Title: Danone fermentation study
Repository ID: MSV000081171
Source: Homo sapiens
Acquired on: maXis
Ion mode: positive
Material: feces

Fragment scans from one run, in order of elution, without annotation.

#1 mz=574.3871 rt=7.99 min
x 226.955 | relInt 5.5;
x 235.167 | relInt 5.5;
x 250.857 | relInt 6.1;
x 309.164 | relInt 6.4;
x 318.966 | relInt 6.1;
x 337.108 | relInt 13.3;
x 353.223 | relInt 5.7;
x 363.296 | relInt 6.1;
x 538.322 | relInt 10.0;
x 553.367 | relInt 9.1;
x 553.883 | relInt 11.4;
x 571.357 | relInt 15.7;
x 572.376 | relInt 15.0;
x 574.391 | relInt 100.0

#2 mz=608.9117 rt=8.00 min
x 87.044 | relInt 100.0;
x 142.166 | relInt 40.8;
x 200.123 | relInt 49.2;
x 200.953 | relInt 32.5;
x 203.128 | relInt 36.7;
x 316.199 | relInt 44.2;
x 336.946 | relInt 30.0;
x 404.911 | relInt 32.5;
x 416.243 | relInt 29.2;
x 473.273 | relInt 32.5;
x 475.295 | relInt 39.2;
x 567.029 | relInt 30.0;
x 588.887 | relInt 34.2;
x 608.909 | relInt 94.2

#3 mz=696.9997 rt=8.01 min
x 117.088 | relInt 33.0;
x 186.117 | relInt 33.5;
x 215.144 | relInt 52.3;
x 226.949 | relInt 33.5;
x 233.176 | relInt 43.2;
x 244.167 | relInt 40.9;
x 273.181 | relInt 55.1;
x 302.204 | relInt 30.7;
x 389.258 | relInt 36.9;
x 389.841 | relInt 30.1;
x 447.293 | relInt 53.4;
x 619.391 | relInt 27.8;
x 688.498 | relInt 33.0;
x 697.008 | relInt 100.0

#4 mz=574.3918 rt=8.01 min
x 99.077 | relInt 5.4;
x 158.964 | relInt 8.2;
x 183.013 | relInt 6.8;
x 186.913 | relInt 19.8;
x 254.898 | relInt 9.2;
x 264.858 | relInt 7.8;
x 295.243 | relInt 6.4;
x 437.887 | relInt 6.6;
x 456.164 | relInt 6.4;
x 563.689 | relInt 6.8;
x 571.181 | relInt 9.4;
x 571.328 | relInt 8.7;
x 571.411 | relInt 8.0;
x 574.389 | relInt 100.0

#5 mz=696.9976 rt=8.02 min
x 117.092 | relInt 25.8;
x 164.919 | relInt 16.9;
x 175.134 | relInt 34.3;
x 186.126 | relInt 25.4;
x 215.148 | relInt 19.4;
x 244.170 | relInt 16.5;
x 273.195 | relInt 26.2;
x 311.299 | relInt 16.1;
x 337.101 | relInt 26.6;
x 503.328 | relInt 16.5;
x 505.336 | relInt 37.9;
x 688.482 | relInt 22.6;
x 695.453 | relInt 25.8;
x 697.000 | relInt 100.0

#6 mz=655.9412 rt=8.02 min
x 177.128 | relInt 9.0;
x 226.913 | relInt 13.0;
x 272.180 | relInt 9.9;
x 324.958 | relInt 9.0;
x 337.102 | relInt 31.1;
x 338.110 | relInt 26.7;
x 339.108 | relInt 13.4;
x 464.969 | relInt 9.0;
x 516.810 | relInt 9.0;
x 536.286 | relInt 8.7;
x 585.406 | relInt 11.2;
x 652.416 | relInt 23.9;
x 653.443 | relInt 16.5;
x 655.938 | relInt 100.0

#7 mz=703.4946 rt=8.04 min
x 85.084 | relInt 2.4;
x 158.964 | relInt 3.1;
x 226.950 | relInt 8.3;
x 337.107 | relInt 2.4;
x 347.803 | relInt 2.4;
x 430.909 | relInt 4.0;
x 691.970 | relInt 2.3;
x 699.477 | relInt 32.5;
x 699.979 | relInt 100.0;
x 700.414 | relInt 4.2;
x 700.483 | relInt 82.7;
x 700.978 | relInt 20.5;
x 701.486 | relInt 8.4;
x 703.496 | relInt 17.3

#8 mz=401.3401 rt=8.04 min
x 81.069 | relInt 4.9;
x 133.098 | relInt 7.1;
x 145.103 | relInt 5.9;
x 161.137 | relInt 7.9;
x 187.154 | relInt 5.9;
x 207.212 | relInt 5.7;
x 217.193 | relInt 5.4;
x 237.111 | relInt 6.6;
x 277.177 | relInt 6.1;
x 283.189 | relInt 5.2;
x 398.866 | relInt 5.2;
x 399.255 | relInt 8.4;
x 399.307 | relInt 30.5;
x 401.338 | relInt 100.0

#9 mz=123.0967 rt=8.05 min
x 99.244 | relInt 100.0

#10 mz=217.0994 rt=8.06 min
x 90.976 | relInt 14.9;
x 217.103 | relInt 100.0

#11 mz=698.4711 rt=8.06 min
x 81.033 | relInt 6.8;
x 117.090 | relInt 9.0;
x 215.146 | relInt 10.0;
x 226.950 | relInt 19.3;
x 273.182 | relInt 5.2;
x 302.710 | relInt 5.0;
x 362.923 | relInt 6.7;
x 411.271 | relInt 5.6;
x 430.923 | relInt 5.3;
x 447.293 | relInt 7.7;
x 505.340 | relInt 5.2;
x 696.403 | relInt 7.8;
x 696.500 | relInt 9.7;
x 698.474 | relInt 100.0

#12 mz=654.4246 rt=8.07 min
x 140.973 | relInt 3.4;
x 226.885 | relInt 3.4;
x 243.941 | relInt 3.3;
x 244.984 | relInt 4.8;
x 284.979 | relInt 3.3;
x 337.103 | relInt 100.0;
x 338.110 | relInt 24.9;
x 339.112 | relInt 4.7;
x 446.916 | relInt 3.3;
x 490.279 | relInt 3.5;
x 608.704 | relInt 4.1;
x 651.486 | relInt 5.8;
x 651.958 | relInt 4.3;
x 652.064 | relInt 3.3

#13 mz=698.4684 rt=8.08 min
x 77.060 | relInt 5.5;
x 89.061 | relInt 6.0;
x 99.080 | relInt 5.3;
x 115.072 | relInt 3.8;
x 157.122 | relInt 3.9;
x 186.124 | relInt 3.8;
x 226.951 | relInt 4.8;
x 331.218 | relInt 3.9;
x 337.100 | relInt 6.7;
x 629.456 | relInt 3.9;
x 695.488 | relInt 4.5;
x 696.486 | relInt 8.3;
x 696.919 | relInt 4.3;
x 698.469 | relInt 100.0

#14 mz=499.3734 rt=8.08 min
x 89.064 | relInt 9.5;
x 111.038 | relInt 8.2;
x 158.961 | relInt 12.9;
x 184.889 | relInt 11.4;
x 193.119 | relInt 8.5;
x 226.954 | relInt 59.6;
x 280.170 | relInt 9.5;
x 345.213 | relInt 9.5;
x 362.925 | relInt 15.5;
x 381.094 | relInt 11.0;
x 414.296 | relInt 8.2;
x 496.548 | relInt 7.9;
x 497.355 | relInt 8.8;
x 499.370 | relInt 100.0

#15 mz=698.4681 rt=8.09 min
x 117.091 | relInt 3.4;
x 214.138 | relInt 2.9;
x 226.954 | relInt 3.0;
x 243.157 | relInt 2.7;
x 291.223 | relInt 2.7;
x 337.105 | relInt 3.5;
x 353.077 | relInt 2.7;
x 430.926 | relInt 4.2;
x 487.315 | relInt 3.3;
x 566.898 | relInt 2.7;
x 695.545 | relInt 2.7;
x 695.983 | relInt 7.7;
x 696.495 | relInt 3.9;
x 698.471 | relInt 100.0

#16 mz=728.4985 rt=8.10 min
x 117.093 | relInt 7.9;
x 184.887 | relInt 10.0;
x 215.153 | relInt 8.1;
x 489.429 | relInt 8.6;
x 524.831 | relInt 8.4;
x 685.419 | relInt 7.7;
x 699.982 | relInt 9.3;
x 712.729 | relInt 8.1;
x 724.595 | relInt 7.5;
x 725.476 | relInt 16.5;
x 725.983 | relInt 12.0;
x 726.030 | relInt 11.1;
x 726.992 | relInt 8.6;
x 728.500 | relInt 100.0

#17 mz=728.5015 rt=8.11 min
x 117.090 | relInt 6.2;
x 118.100 | relInt 5.8;
x 357.268 | relInt 5.7;
x 447.899 | relInt 5.0;
x 592.793 | relInt 5.7;
x 698.467 | relInt 5.4;
x 724.965 | relInt 9.7;
x 725.388 | relInt 4.9;
x 725.487 | relInt 7.9;
x 725.593 | relInt 6.2;
x 725.881 | relInt 6.5;
x 726.018 | relInt 16.9;
x 726.528 | relInt 5.7;
x 728.500 | relInt 100.0

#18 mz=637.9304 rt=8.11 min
x 81.029 | relInt 23.5;
x 87.043 | relInt 44.1;
x 158.965 | relInt 21.1;
x 184.888 | relInt 19.3;
x 200.125 | relInt 19.7;
x 226.950 | relInt 51.7;
x 258.159 | relInt 19.3;
x 325.192 | relInt 34.3;
x 329.247 | relInt 33.3;
x 402.296 | relInt 31.4;
x 498.897 | relInt 18.3;
x 635.390 | relInt 22.1;
x 635.524 | relInt 22.1;
x 637.924 | relInt 100.0

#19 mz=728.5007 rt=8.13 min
x 133.107 | relInt 2.7;
x 175.130 | relInt 6.5;
x 215.145 | relInt 2.6;
x 268.958 | relInt 2.6;
x 302.210 | relInt 2.8;
x 717.495 | relInt 3.8;
x 724.596 | relInt 14.3;
x 724.968 | relInt 4.4;
x 725.476 | relInt 5.4;
x 725.624 | relInt 6.3;
x 726.018 | relInt 4.9;
x 726.522 | relInt 3.8;
x 726.614 | relInt 3.6;
x 728.500 | relInt 100.0

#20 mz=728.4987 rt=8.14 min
x 117.089 | relInt 1.8;
x 175.132 | relInt 4.6;
x 226.951 | relInt 5.0;
x 273.186 | relInt 1.9;
x 698.470 | relInt 2.5;
x 718.012 | relInt 2.0;
x 724.604 | relInt 6.0;
x 725.460 | relInt 1.9;
x 725.615 | relInt 5.5;
x 726.025 | relInt 7.1;
x 726.516 | relInt 6.7;
x 726.600 | relInt 1.9;
x 726.976 | relInt 1.9;
x 728.500 | relInt 100.0

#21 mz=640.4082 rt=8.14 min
x 87.041 | relInt 4.8;
x 186.915 | relInt 2.5;
x 203.132 | relInt 4.0;
x 241.108 | relInt 3.3;
x 325.192 | relInt 3.1;
x 337.101 | relInt 3.2;
x 399.213 | relInt 2.1;
x 617.410 | relInt 4.1;
x 617.900 | relInt 3.9;
x 637.436 | relInt 3.5;
x 637.932 | relInt 9.2;
x 638.328 | relInt 1.9;
x 638.433 | relInt 6.2;
x 640.411 | relInt 100.0

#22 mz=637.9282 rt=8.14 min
x 87.044 | relInt 63.8;
x 88.055 | relInt 16.7;
x 203.128 | relInt 26.9;
x 226.950 | relInt 36.6;
x 311.291 | relInt 16.3;
x 325.198 | relInt 30.7;
x 337.098 | relInt 23.7;
x 362.928 | relInt 25.7;
x 430.915 | relInt 24.1;
x 535.587 | relInt 17.1;
x 604.354 | relInt 22.6;
x 617.407 | relInt 31.5;
x 635.467 | relInt 22.6;
x 637.928 | relInt 100.0

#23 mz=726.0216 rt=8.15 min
x 117.093 | relInt 25.1;
x 175.132 | relInt 12.4;
x 184.887 | relInt 11.7;
x 186.122 | relInt 14.7;
x 313.198 | relInt 9.3;
x 717.504 | relInt 10.9;
x 718.512 | relInt 12.5;
x 723.397 | relInt 23.0;
x 723.512 | relInt 24.9;
x 723.601 | relInt 100.0;
x 724.039 | relInt 9.3;
x 724.387 | relInt 9.3;
x 724.455 | relInt 17.3;
x 726.017 | relInt 57.2

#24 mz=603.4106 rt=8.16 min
x 190.004 | relInt 3.9;
x 295.204 | relInt 4.2;
x 329.243 | relInt 5.0;
x 331.236 | relInt 5.5;
x 337.102 | relInt 5.1;
x 467.817 | relInt 4.1;
x 529.377 | relInt 3.8;
x 565.010 | relInt 5.1;
x 599.423 | relInt 4.2;
x 600.428 | relInt 3.8;
x 601.246 | relInt 4.2;
x 601.417 | relInt 7.5;
x 601.471 | relInt 3.8;
x 603.410 | relInt 100.0

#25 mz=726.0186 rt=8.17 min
x 115.078 | relInt 13.2;
x 117.089 | relInt 16.8;
x 175.132 | relInt 35.3;
x 233.175 | relInt 32.9;
x 244.165 | relInt 30.9;
x 252.883 | relInt 12.1;
x 273.187 | relInt 19.4;
x 313.199 | relInt 14.4;
x 331.210 | relInt 13.2;
x 621.338 | relInt 20.6;
x 722.983 | relInt 20.0;
x 723.603 | relInt 43.5;
x 724.464 | relInt 56.8;
x 726.026 | relInt 100.0

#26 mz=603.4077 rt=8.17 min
x 99.117 | relInt 3.0;
x 101.094 | relInt 3.0;
x 132.986 | relInt 2.8;
x 167.186 | relInt 2.9;
x 184.883 | relInt 3.8;
x 336.873 | relInt 3.2;
x 366.105 | relInt 3.0;
x 469.230 | relInt 2.8;
x 553.819 | relInt 3.0;
x 592.412 | relInt 3.2;
x 600.483 | relInt 4.0;
x 600.925 | relInt 5.2;
x 601.435 | relInt 5.3;
x 603.410 | relInt 100.0

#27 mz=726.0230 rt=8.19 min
x 117.091 | relInt 51.0;
x 123.160 | relInt 17.6;
x 186.119 | relInt 28.0;
x 215.146 | relInt 36.4;
x 233.173 | relInt 80.8;
x 244.163 | relInt 18.8;
x 331.231 | relInt 18.0;
x 331.737 | relInt 21.3;
x 621.415 | relInt 32.2;
x 683.397 | relInt 21.8;
x 723.384 | relInt 26.4;
x 723.603 | relInt 38.1;
x 724.473 | relInt 99.2;
x 726.017 | relInt 100.0

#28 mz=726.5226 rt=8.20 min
x 117.091 | relInt 83.0;
x 175.134 | relInt 36.9;
x 184.886 | relInt 28.2;
x 186.124 | relInt 54.4;
x 233.179 | relInt 40.0;
x 447.286 | relInt 49.7;
x 505.338 | relInt 66.1;
x 679.467 | relInt 37.4;
x 718.527 | relInt 28.7;
x 723.396 | relInt 29.2;
x 723.602 | relInt 47.2;
x 724.471 | relInt 100.0;
x 724.965 | relInt 86.6;
x 726.523 | relInt 66.1

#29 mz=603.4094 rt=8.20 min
x 78.953 | relInt 4.3;
x 99.080 | relInt 11.2;
x 206.136 | relInt 7.6;
x 223.169 | relInt 3.9;
x 276.167 | relInt 5.9;
x 354.903 | relInt 4.2;
x 452.790 | relInt 4.5;
x 600.445 | relInt 4.8;
x 600.911 | relInt 8.6;
x 601.351 | relInt 5.9;
x 601.428 | relInt 8.4;
x 601.477 | relInt 4.9;
x 601.669 | relInt 4.2;
x 603.409 | relInt 100.0

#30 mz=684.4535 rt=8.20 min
x 175.133 | relInt 10.8;
x 226.954 | relInt 17.1;
x 299.289 | relInt 8.3;
x 349.274 | relInt 7.6;
x 362.930 | relInt 8.3;
x 366.133 | relInt 9.7;
x 381.383 | relInt 10.8;
x 661.450 | relInt 7.6;
x 664.639 | relInt 9.4;
x 666.941 | relInt 7.4;
x 680.949 | relInt 33.9;
x 681.444 | relInt 18.0;
x 681.953 | relInt 10.1;
x 684.457 | relInt 100.0
